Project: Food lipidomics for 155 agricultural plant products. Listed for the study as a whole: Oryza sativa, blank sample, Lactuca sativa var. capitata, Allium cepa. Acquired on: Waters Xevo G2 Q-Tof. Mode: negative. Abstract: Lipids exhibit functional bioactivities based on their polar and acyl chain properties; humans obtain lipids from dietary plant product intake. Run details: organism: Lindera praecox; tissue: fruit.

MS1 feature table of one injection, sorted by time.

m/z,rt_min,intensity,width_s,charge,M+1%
255.8240,1.05,3.2e2,4,-,-
297.8675,1.05,1.9e2,2,-,-
320.7197,1.06,4.7e2,3,-,-
180.8401,1.06,6.7e2,2,-,-
754.2883,1.06,2.0e2,2,-,-
158.9719,1.07,3.0e2,1,-,-
261.8906,1.07,2.4e2,6,-,-
195.8106,1.07,3.2e2,4,-,-
162.8428,1.07,2.3e2,2,-,-
160.8454,1.08,2.4e2,2,-,-
142.8843,1.08,1.7e2,2,-,-
258.1523,1.08,4.7e2,2,-,-
420.2210,1.08,2.3e2,4,-,-
136.0496,1.08,2.6e2,2,-,-
197.8030,1.09,3.5e2,2,-,-
297.1496,1.09,3.0e2,4,-,-
490.1321,1.09,1.9e2,2,-,-
121.0376,1.09,1.7e2,4,-,-
277.1813,1.09,1.9e2,3,-,-
221.8427,1.10,5.7e2,6,-,-
144.8804,1.10,2.6e2,3,-,-
320.7154,1.11,2.9e2,1,-,-
282.1678,1.12,2.8e2,3,-,-
107.0259,1.12,2.0e2,3,-,-
119.0228,1.12,1.6e2,2,-,-
109.0372,1.12,6.7e2,2,-,-
320.7109,1.12,3.6e2,1,-,-
219.8452,1.13,7.2e2,3,-,-
191.0549,1.14,4.1e2,2,-,-
162.8378,1.16,2.3e2,3,-,-
275.1687,1.17,6.3e2,5,-,-
320.7182,1.17,5.0e2,5,-,-
197.8081,1.17,3.8e2,7,-,-
158.9707,1.17,2.2e2,4,-,-
324.7092,1.17,1.7e2,5,-,-
210.9426,1.18,2.7e2,3,-,-
160.8401,1.20,2.4e2,3,-,-
275.1655,1.21,7.2e2,3,-,-
142.8838,1.21,1.5e2,6,-,-
257.8184,1.22,5.1e2,3,-,-
299.0013,1.23,1.8e2,3,-,-
221.8433,1.24,5.7e2,6,-,-
160.8362,1.24,3.4e2,1,-,-
199.8006,1.24,2.3e2,4,-,-
197.8026,1.24,6.0e2,2,-,-
353.2015,1.24,2.1e2,2,-,-
109.0435,1.25,2.2e2,2,-,-
195.8096,1.25,3.3e2,3,-,-
191.0532,1.25,3.1e2,2,-,-
312.1700,1.26,4.4e2,1,-,-
136.0511,1.27,2.6e2,4,-,-
257.8148,1.27,4.7e2,2,-,-
322.7144,1.27,3.6e2,3,-,-
221.8394,1.27,5.2e2,2,-,-
320.7206,1.27,2.9e2,3,-,-
415.3177,1.27,2.7e2,2,-,-
321.2097,1.27,2.1e2,3,-,-
109.0404,1.28,6.0e2,4,-,-
312.1719,1.28,5.4e2,2,-,-
263.8878,1.28,2.8e2,2,-,-
162.8403,1.28,2.1e2,3,-,-
121.0361,1.29,3.0e2,3,-,-
221.8418,1.29,5.5e2,3,-,-
191.0564,1.29,2.5e2,3,-,-
106.0411,1.29,1.7e2,2,-,-
263.8918,1.29,1.6e2,2,-,-
142.8822,1.30,2.6e2,2,-,-
299.8694,1.31,1.5e2,2,-,-
206.9657,1.31,2.6e2,1,-,-
303.9390,1.31,1.7e2,3,-,-
255.8237,1.32,5.0e2,4,-,-
148.0535,1.32,1.6e2,2,-,-
100.9377,1.32,5.9e2,2,-,-
100.9288,1.32,2.9e2,2,-,-
195.8096,1.33,3.0e2,1,-,-
107.0252,1.33,2.0e2,3,-,-
322.7133,1.33,5.7e2,3,-,-
119.0273,1.33,3.0e2,5,-,-
476.2816,1.33,2.0e2,3,-,-
562.3210,1.33,1.5e2,3,-,-
675.3575,1.34,3.3e2,1,-,-
197.8074,1.35,3.3e2,3,-,-
162.8413,1.35,2.7e2,2,-,-
187.8589,1.35,2.3e2,1,-,-
144.9238,1.35,1.9e2,3,-,-
142.8835,1.36,1.8e2,2,-,-
324.7196,1.36,1.7e2,2,-,-
191.0530,1.36,3.0e2,2,-,-
255.8234,1.38,3.1e2,1,-,-
195.8108,1.38,3.0e2,6,-,-
199.8022,1.39,4.2e2,3,-,-
320.7159,1.39,3.5e2,3,-,-
197.8118,1.39,3.3e2,3,-,-
257.8194,1.39,3.2e2,2,-,-
158.9766,1.39,3.0e2,6,-,-
322.7165,1.40,4.1e2,3,-,-
197.8054,1.41,3.0e2,2,-,-
158.9726,1.41,3.6e2,2,-,-
109.0353,1.41,3.2e2,1,-,-
318.7177,1.42,2.8e2,2,-,-
223.8399,1.42,1.6e2,2,-,-
493.2671,1.43,3.6e2,2,-,-
158.9760,1.43,3.2e2,2,-,-
284.1436,1.44,5.0e2,4,-,-
578.3039,1.44,2.1e2,3,-,-
197.8074,1.44,5.1e2,1,-,-
320.7163,1.45,2.7e2,2,-,-
322.7111,1.46,4.6e2,5,-,-
148.0504,1.46,1.6e2,2,-,-
257.8168,1.46,6.8e2,3,-,-
315.1589,1.47,7.3e2,3,-,-
109.0406,1.48,6.7e2,4,-,-
537.3101,1.48,3.6e2,5,-,-
299.1967,1.48,2.5e2,1,-,-
341.0438,1.49,1.6e2,2,-,-
195.8119,1.49,4.8e2,2,-,-
320.7141,1.49,3.0e2,2,-,-
144.8837,1.50,2.3e2,4,-,-
107.0257,1.50,1.6e2,3,-,-
210.9505,1.51,4.7e2,2,-,-
263.8900,1.51,2.6e2,1,-,-
560.3088,1.51,3.6e2,2,-,-
621.3054,1.51,2.1e2,2,-,-
187.8630,1.52,2.2e2,2,-,-
326.1902,1.52,6.8e2,3,-,-
315.1589,1.52,5.2e2,2,-,-
493.2569,1.52,4.4e2,3,-,-
134.8652,1.52,3.0e2,2,-,-
549.2834,1.52,2.0e2,3,-,-
221.8453,1.54,5.5e2,3,-,-
148.0528,1.54,2.4e2,3,-,-
137.0082,1.54,3.7e2,2,-,-
537.3033,1.55,4.5e2,2,-,-
445.2617,1.55,2.2e2,2,-,-
269.2057,1.55,2.6e2,3,-,-
362.2929,1.55,1.8e2,3,-,-
257.8208,1.56,2.7e2,6,-,-
182.8364,1.56,1.8e2,1,-,-
571.2761,1.56,1.6e2,2,-,-
165.0393,1.57,3.0e2,2,-,-
130.0388,1.57,1.7e2,6,-,-
311.1634,1.57,3.1e2,1,-,-
327.1867,1.57,2.6e2,3,-,-
564.3321,1.58,4.4e2,1,-,-
316.1681,1.58,3.1e2,2,-,-
189.8594,1.58,1.6e2,2,-,-
153.8632,1.58,1.7e2,2,-,-
273.1514,1.59,5.0e2,5,-,-
121.0430,1.59,2.3e2,3,-,-
467.6540,1.59,1.9e2,3,-,-
605.2376,1.60,3.2e2,3,-,-
160.8408,1.60,1.6e2,2,-,-
297.8666,1.60,2.2e2,2,-,-
576.3037,1.60,3.1e2,3,-,-
324.7146,1.60,2.3e2,2,-,-
469.6494,1.61,4.1e2,3,-,-
320.7177,1.61,3.6e2,3,-,-
666.0665,1.61,2.7e2,3,-,-
513.3094,1.61,6.1e2,3,-,-
206.9721,1.61,1.8e2,3,-,-
197.8061,1.62,4.8e2,4,-,-
499.6465,1.62,4.1e2,4,-,-
257.8166,1.62,2.6e2,2,-,-
199.8043,1.62,4.3e2,3,-,-
195.8112,1.62,3.5e2,2,-,-
299.1983,1.62,2.6e2,2,-,-
564.3271,1.63,7.3e2,1,-,-
143.8661,1.63,1.6e2,2,-,-
667.0652,1.64,2.6e2,2,-,-
337.2077,1.65,4.6e2,1,-,-
295.2327,1.66,3.1e2,2,-,-
195.8061,1.66,5.0e2,2,-,-
223.8424,1.66,2.8e2,2,-,-
197.8073,1.66,5.5e2,6,-,-
144.9242,1.66,3.1e2,4,-,-
191.0547,1.66,1.6e2,3,-,-
263.8888,1.67,6.2e2,1,-,-
299.2085,1.68,1.8e2,2,-,-
597.3066,1.68,3.3e2,2,-,-
324.7145,1.69,1.8e2,3,-,-
565.3290,1.69,5.1e2,2,-,-
121.0403,1.69,2.2e2,2,-,-
493.2627,1.69,1.9e2,2,-,-
144.8851,1.69,1.8e2,4,-,-
623.3191,1.70,3.5e2,2,-,-
187.8587,1.70,2.0e2,3,-,-
158.9735,1.70,5.1e2,5,-,-
195.8097,1.71,5.8e2,2,-,-
483.2742,1.71,5.3e2,2,-,-
199.8021,1.71,2.5e2,3,-,-
259.8143,1.71,1.7e2,1,-,-
116.9284,1.72,3.1e2,2,-,-
206.9752,1.72,2.8e2,2,-,-
484.2829,1.72,1.6e2,3,-,-
655.2515,1.72,2.0e2,3,-,-
162.8409,1.73,1.8e2,5,-,-
180.8372,1.73,7.3e2,2,-,-
109.0375,1.74,5.9e2,1,-,-
381.2304,1.74,3.0e2,4,-,-
210.9482,1.74,1.5e2,3,-,-
180.8410,1.74,5.8e2,3,-,-
257.8183,1.74,3.9e2,2,-,-
477.2868,1.74,5.6e2,3,-,-
142.8847,1.74,3.1e2,2,-,-
452.3201,1.75,1.8e2,3,-,-
303.1613,1.76,3.8e2,3,-,-
197.8087,1.77,6.5e2,3,-,-
331.1575,1.77,4.5e2,3,-,-
623.3255,1.77,3.6e2,2,-,-
340.2012,1.77,2.4e2,2,-,-
263.8925,1.77,2.2e2,3,-,-
269.2093,1.77,1.8e2,4,-,-
462.2562,1.77,3.7e2,3,-,-
255.8222,1.77,3.4e2,4,-,-
612.2882,1.78,3.2e2,3,-,-
109.0436,1.78,2.9e2,2,-,-
199.8071,1.78,2.5e2,2,-,-
221.8442,1.79,5.6e2,4,-,-
585.2598,1.79,2.8e2,5,-,-
447.2740,1.79,3.6e2,4,-,-
322.7136,1.79,3.0e2,2,-,-
160.8421,1.80,3.4e2,2,-,-
871.4773,1.80,1.6e2,2,-,-
599.3159,1.82,2.6e2,3,-,-
320.7145,1.83,4.2e2,3,-,-
611.3154,1.83,3.3e2,4,-,-
263.8983,1.86,3.4e2,3,-,-
255.8245,1.86,3.7e2,5,-,-
221.8396,1.87,7.1e2,6,-,-
324.7101,1.87,2.4e2,4,-,-
119.0251,1.87,1.5e2,4,-,-
191.0178,1.88,4.6e2,2,-,-
106.0411,1.88,2.3e2,1,-,-
144.8787,1.88,1.9e2,2,-,-
107.0241,1.89,2.7e2,3,-,-
134.8924,1.89,2.0e2,2,-,-
162.8387,1.89,2.0e2,3,-,-
144.9231,1.90,2.4e2,4,-,-
261.8980,1.90,2.9e2,2,-,-
197.8060,1.91,4.6e2,5,-,-
144.8820,1.91,2.6e2,1,-,-
530.3063,1.91,1.6e2,2,-,-
557.3159,1.92,3.6e2,2,-,-
525.2887,1.92,2.5e2,1,-,-
134.0361,1.92,2.2e2,2,-,-
322.7164,1.92,4.0e2,4,-,-
299.2011,1.92,3.4e2,1,-,-
137.0346,1.92,1.8e2,2,-,-
133.0149,1.92,1.6e2,1,-,-
195.8147,1.93,4.4e2,2,-,-
474.1070,1.93,3.5e2,1,-,-
158.9775,1.94,4.3e2,2,-,-
109.0426,1.94,4.1e2,2,-,-
905.5720,1.94,1.9e2,2,-,-
123.0564,1.94,1.9e2,1,-,-
541.3306,1.95,4.5e2,2,-,-
257.8199,1.95,4.2e2,4,-,-
195.8108,1.95,3.7e2,5,-,-
625.3019,1.95,2.9e2,1,-,-
349.2345,1.95,2.8e2,2,-,-
609.3022,1.96,2.3e2,1,-,-
317.1784,1.96,3.3e2,3,-,-
438.2751,1.96,2.6e2,2,-,-
480.3086,1.97,4.1e2,4,-,-
541.3389,1.97,3.6e2,2,-,-
158.9733,1.97,5.9e2,2,-,-
162.8388,1.97,3.2e2,3,-,-
107.0238,1.97,1.7e2,2,-,-
345.1709,1.98,4.5e2,3,-,-
180.8401,1.99,7.0e2,6,-,-
324.7125,1.99,2.3e2,2,-,-
144.8782,1.99,2.2e2,3,-,-
478.1195,1.99,1.6e2,2,-,-
299.2096,1.99,1.6e2,2,-,-
134.0391,1.99,1.9e2,3,-,-
187.8570,2.00,2.6e2,2,-,-
541.3487,2.00,2.4e2,2,-,-
221.8431,2.00,7.2e2,3,-,-
566.3385,2.00,2.3e2,3,-,-
320.7138,2.01,3.4e2,3,-,-
144.8837,2.01,1.6e2,1,-,-
476.1232,2.01,3.7e2,1,-,-
195.8146,2.02,4.7e2,2,-,-
289.0724,2.02,2.0e2,2,-,-
856.4999,2.02,1.8e2,2,-,-
257.8226,2.03,5.5e2,1,-,-
714.1458,2.03,2.4e2,2,-,-
263.8943,2.03,1.8e2,4,-,-
109.0410,2.04,6.7e2,2,-,-
320.7204,2.04,4.4e2,2,-,-
115.9232,2.04,3.5e2,2,-,-
255.8260,2.04,3.0e2,7,-,-
121.0407,2.04,2.6e2,2,-,-
649.2695,2.04,2.5e2,2,-,-
107.0241,2.05,2.7e2,1,-,-
478.3003,2.06,5.1e2,3,-,-
197.8066,2.06,4.1e2,9,-,-
137.0110,2.06,2.0e2,2,-,-
195.8117,2.06,3.2e2,1,-,-
855.4748,2.06,2.3e2,3,-,-
144.9213,2.06,2.3e2,2,-,-
714.1365,2.06,1.6e2,2,-,-
597.3104,2.07,3.7e2,3,-,-
322.7149,2.07,5.0e2,1,-,-
553.3102,2.07,2.9e2,2,-,-
566.3499,2.07,2.5e2,3,-,-
180.8410,2.08,6.8e2,4,-,-
453.2673,2.08,3.7e2,2,-,-
160.8440,2.08,3.0e2,2,-,-
109.0377,2.08,3.5e2,3,-,-
121.0421,2.08,3.2e2,2,-,-
478.2929,2.08,3.2e2,2,-,-
454.3343,2.08,3.1e2,2,-,-
307.2279,2.08,2.0e2,1,-,-
101.9299,2.09,3.3e2,1,-,-
572.3334,2.10,2.8e2,2,-,-
625.3476,2.10,4.2e2,4,-,-
255.8207,2.10,2.4e2,1,-,-
118.0400,2.11,1.6e2,2,-,-
239.0612,2.11,5.4e2,2,-,-
223.0303,2.11,3.0e2,2,-,-
221.8431,2.12,5.3e2,7,-,-
271.2275,2.12,3.0e2,2,-,-
450.2941,2.12,2.0e2,2,-,-
644.2985,2.12,1.9e2,2,-,-
320.7132,2.12,4.5e2,1,-,-
607.2675,2.12,2.9e2,2,-,-
259.8093,2.12,2.2e2,2,-,-
303.9424,2.12,3.1e2,2,-,-
540.3257,2.12,3.0e2,2,-,-
281.2497,2.13,4.8e2,2,-,-
116.9283,2.13,2.4e2,2,-,-
325.2381,2.13,4.5e2,3,-,-
257.8196,2.13,3.1e2,7,-,-
199.8003,2.14,2.9e2,2,-,-
142.8827,2.14,2.3e2,7,-,-
449.2874,2.14,6.0e2,3,-,-
257.8251,2.14,2.6e2,3,-,-
123.0559,2.14,1.6e2,2,-,-
261.8917,2.15,3.4e2,3,-,-
324.7113,2.15,1.8e2,3,-,-
146.9627,2.15,2.3e2,2,-,-
144.9263,2.15,2.2e2,4,-,-
109.0427,2.17,4.7e2,4,-,-
101.9372,2.17,1.6e2,3,-,-
648.3255,2.18,1.9e2,3,-,-
130.0401,2.18,1.6e2,3,-,-
624.3936,2.19,2.0e2,4,-,-
600.3434,2.20,7.2e2,4,-,-
493.2958,2.20,6.8e2,5,-,-
539.3266,2.20,6.0e2,3,-,-
724.3484,2.20,3.1e2,2,-,-
473.2927,2.20,2.4e2,4,-,-
586.3577,2.22,3.0e2,5,-,-
626.3145,2.23,2.9e2,3,-,-
600.3378,2.23,5.0e2,1,-,-
612.3359,2.24,5.7e2,2,-,-
527.3037,2.25,6.5e2,3,-,-
761.3095,2.25,2.5e2,2,-,-
671.4707,2.25,2.1e2,5,-,-
160.8438,2.25,2.0e2,2,-,-
637.3075,2.25,4.5e2,2,-,-
429.2714,2.26,5.9e2,2,-,-
148.0483,2.26,2.7e2,2,-,-
197.8090,2.26,5.1e2,3,-,-
199.8074,2.27,4.2e2,1,-,-
320.7142,2.27,3.2e2,2,-,-
351.2572,2.27,6.1e2,3,-,-
662.3298,2.27,3.3e2,3,-,-
480.1364,2.27,3.2e2,4,-,-
308.2677,2.27,2.3e2,3,-,-
557.3536,2.28,5.6e2,5,-,-
351.2506,2.28,5.5e2,4,-,-
324.7178,2.28,2.1e2,2,-,-
116.9274,2.28,1.7e2,3,-,-
144.8758,2.28,2.6e2,3,-,-
478.1369,2.29,4.4e2,3,-,-
605.2711,2.29,3.8e2,2,-,-
221.8398,2.29,3.5e2,2,-,-
653.3198,2.29,2.2e2,2,-,-
632.2945,2.29,5.2e2,2,-,-
556.3436,2.29,5.0e2,2,-,-
333.2438,2.29,4.6e2,2,-,-
307.2664,2.30,5.3e2,4,-,-
259.8172,2.30,3.4e2,1,-,-
182.8378,2.30,1.7e2,3,-,-
255.8231,2.30,2.8e2,3,-,-
197.8076,2.30,5.0e2,3,-,-
199.8084,2.32,3.2e2,3,-,-
195.8129,2.32,5.4e2,4,-,-
556.3415,2.32,4.4e2,4,-,-
199.8053,2.32,3.3e2,3,-,-
631.3271,2.32,2.7e2,3,-,-
570.3072,2.32,4.8e2,2,-,-
592.3264,2.32,2.5e2,3,-,-
101.9325,2.32,2.4e2,4,-,-
141.0217,2.32,2.2e2,2,-,-
555.3230,2.33,4.2e2,2,-,-
717.1651,2.33,3.6e2,2,-,-
1185.5554,2.33,2.5e2,3,-,-
